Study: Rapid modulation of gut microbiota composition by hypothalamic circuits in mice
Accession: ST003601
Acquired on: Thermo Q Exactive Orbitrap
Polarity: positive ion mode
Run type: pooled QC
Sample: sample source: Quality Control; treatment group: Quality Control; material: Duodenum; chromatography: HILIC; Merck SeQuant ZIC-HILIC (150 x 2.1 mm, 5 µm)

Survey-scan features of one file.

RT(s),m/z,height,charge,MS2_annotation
779,100.076,1.8e6,-,
782,137.046,1.7e6,-,
798,269.161,8.2e6,1,
808,258.110,5.9e8,1,C8H21NO6P+
808,83.060,8.0e7,1,
808,515.213,3.7e7,1,C16H41N2O12P2+
808,537.195,3.9e6,1,C16H40N2NaO12P2+
808,90.091,3.3e6,-,
808,296.065,1.7e6,1,C8H20NO6P [M+K]+
811,280.092,1.3e7,1,
811,258.099,4.2e6,-,
811,115.070,2.2e6,-,
814,132.102,2.2e7,-,
814,116.071,6.7e6,-,
814,76.039,3.4e6,-,
814,120.066,2.4e6,-,
824,76.039,1.9e6,-,
837,83.060,5.6e7,-,
843,132.102,1.4e7,-,
859,81.045,1.7e7,-,C4H5N2+
859,95.060,6.5e6,-,C5H7N2+
879,184.073,1.8e8,1,C5H15NO4P+
879,367.139,2.7e7,1,
879,90.055,1.4e7,-,
879,90.091,6.0e6,-,
879,206.055,4.7e6,1,
879,116.071,4.0e6,-,
879,550.205,2.0e6,-,
879,74.060,1.9e6,-,
882,83.060,6.9e7,-,
891,255.145,3.0e6,1,
895,95.060,6.2e6,-,C5H7N2+
895,100.076,4.5e6,1,
895,203.150,3.6e6,1,
895,74.096,1.8e6,-,
901,90.055,6.6e6,-,
908,151.061,5.9e6,-,C6H7N4O+
908,104.071,2.3e6,-,C4H10NO2+
911,90.091,5.7e6,-,
914,132.102,3.2e7,1,
914,90.055,2.5e7,1,
914,118.086,1.3e7,1,
914,116.071,7.9e6,1,
914,76.039,3.0e6,1,
914,139.119,2.9e6,-,
914,150.058,2.8e6,-,Methionine; C5H11NO2S [M+H]+
914,123.055,2.0e6,1,
914,62.060,1.9e6,1,
914,122.084,1.9e6,-,
917,95.060,6.1e6,-,C5H7N2+
917,100.076,2.2e6,-,
921,137.046,3.2e6,-,
927,83.060,5.9e7,-,
927,95.060,6.0e6,-,C5H7N2+
927,90.091,5.6e6,-,
927,105.042,2.2e6,-,C4H6N2Na+
927,76.039,1.7e6,-,
930,292.202,2.5e6,1,C16H26N3O2+
930,260.197,1.8e6,1,H-Lys-Leu-OH; C12H25N3O3 [M+H]+
937,90.055,8.1e6,-,
949,132.102,1.1e7,-,
949,151.061,4.3e6,-,C6H7N4O+
959,137.046,2.5e6,-,
962,81.045,1.4e7,-,C4H5N2+
962,95.060,5.2e6,-,C5H7N2+
962,100.076,1.8e6,-,
966,83.060,5.0e7,1,
966,90.091,5.1e6,-,
969,156.077,5.1e7,1,histidine; C6H9N3O2 [M+H]+
969,165.088,1.7e7,-,
969,110.071,1.8e6,-,C5H8N3+
975,83.060,5.3e7,-,
975,105.042,2.1e6,-,C4H6N2Na+
982,90.091,5.4e6,-,
985,137.046,2.7e6,-,
988,104.107,2.4e6,-,C5H14NO+
991,175.119,4.9e7,1,Arginine; C6H14N4O2 [M+H]+
991,185.127,6.8e6,-,
1008,227.114,2.7e6,1,C9H15N4O3+
1014,83.060,4.9e7,-,
1014,151.061,5.0e6,-,C6H7N4O+
1014,137.046,3.1e6,-,Hypoxanthine; C5H4N4O [M+H]+
1017,147.113,3.1e7,1,
1017,132.102,7.4e6,-,C6H14NO2+
1017,155.127,5.2e6,-,
1017,130.086,5.1e6,1,
1017,95.060,5.0e6,-,C5H7N2+
1017,179.128,3.8e6,2,
1017,116.071,3.1e6,-,
1017,64.016,2.6e6,-,
1027,132.077,2.1e6,-,
1036,83.060,4.8e7,-,
1040,133.097,2.6e6,1,
1043,189.160,2.1e6,1,Nepsilon;nepsilon;nepsilon-trimethyllysine; C9H20N2O2 [M+H]+
1056,90.091,5.2e6,-,
1069,83.060,4.1e7,-,
1069,95.060,4.1e6,-,C5H7N2+
1075,90.055,8.9e6,-,
1082,151.626,3.0e6,-,
1091,81.045,9.6e6,-,
